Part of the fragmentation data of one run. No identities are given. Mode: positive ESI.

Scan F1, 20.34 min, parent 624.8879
216.9225 90
226.9509 120
540.0087 123
558.0193 51
622.0303 999
623.0319 218

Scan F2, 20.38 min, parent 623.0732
158.9649 87
216.9234 225
226.9508 256
268.9890 75
289.9439 98
291.9394 74
331.9522 161
351.9630 124
393.9743 98
413.9710 123
415.9692 140
455.9853 106
457.9843 112
475.9895 196
477.9870 400
540.0075 999
541.0036 126
558.0212 255

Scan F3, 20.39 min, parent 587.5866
140.0695 390
158.9617 244
174.0914 252
200.9555 299
247.9822 512
251.0284 999
294.9372 241
296.1634 321
364.2065 249
403.0247 313
405.2315 269
411.3039 269
539.3784 257
569.3005 310
584.9090 269
585.2784 302
585.3535 318
585.5435 288

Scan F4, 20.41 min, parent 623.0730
158.9634 97
216.9170 124
226.9502 163
245.9335 123
287.9445 92
289.9425 100
331.9519 122
351.9580 113
393.9705 195
413.9751 155
415.9767 185
455.9843 194
475.9930 186
477.9891 409
478.9948 98
540.0062 999
541.0078 234
558.0100 352

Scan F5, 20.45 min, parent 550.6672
120.0045 777
140.0659 759
148.0524 702
251.0433 904
252.0691 638
260.9658 582
263.0653 620
277.9377 683
280.8756 607
283.9454 999
310.2438 613
337.1635 822
345.8546 708
346.1510 594
389.2178 638
447.2529 613
460.1485 626
477.7921 676

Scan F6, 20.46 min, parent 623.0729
287.9495 54
289.9416 65
290.9282 71
291.9415 60
329.9635 65
331.9545 112
351.9635 82
371.9688 54
393.9696 208
413.9806 119
415.9755 154
455.9853 252
457.9808 65
475.9972 260
477.9881 318
540.0068 999
541.0084 105
558.0190 302

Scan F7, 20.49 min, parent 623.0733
269.9370 61
289.9446 53
291.9367 61
329.9600 54
331.9528 93
333.9424 54
351.9597 79
393.9708 192
413.9779 114
415.9759 169
455.9885 180
457.9852 49
475.9946 238
477.9887 442
478.9858 53
540.0070 999
541.0054 97
558.0173 346

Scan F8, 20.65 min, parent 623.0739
269.9352 68
289.9431 59
329.9587 52
331.9539 138
333.9507 46
351.9598 105
391.9740 44
393.9717 216
413.9787 164
415.9704 150
455.9876 182
457.9843 55
475.9934 255
477.9894 371
478.9857 49
540.0073 999
541.0041 100
558.0175 322

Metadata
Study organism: Colostethus panamansis
Acquired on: maXis
This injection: medium: R2A broth; setting: ventral skin; extract: ethyl acetate
Title: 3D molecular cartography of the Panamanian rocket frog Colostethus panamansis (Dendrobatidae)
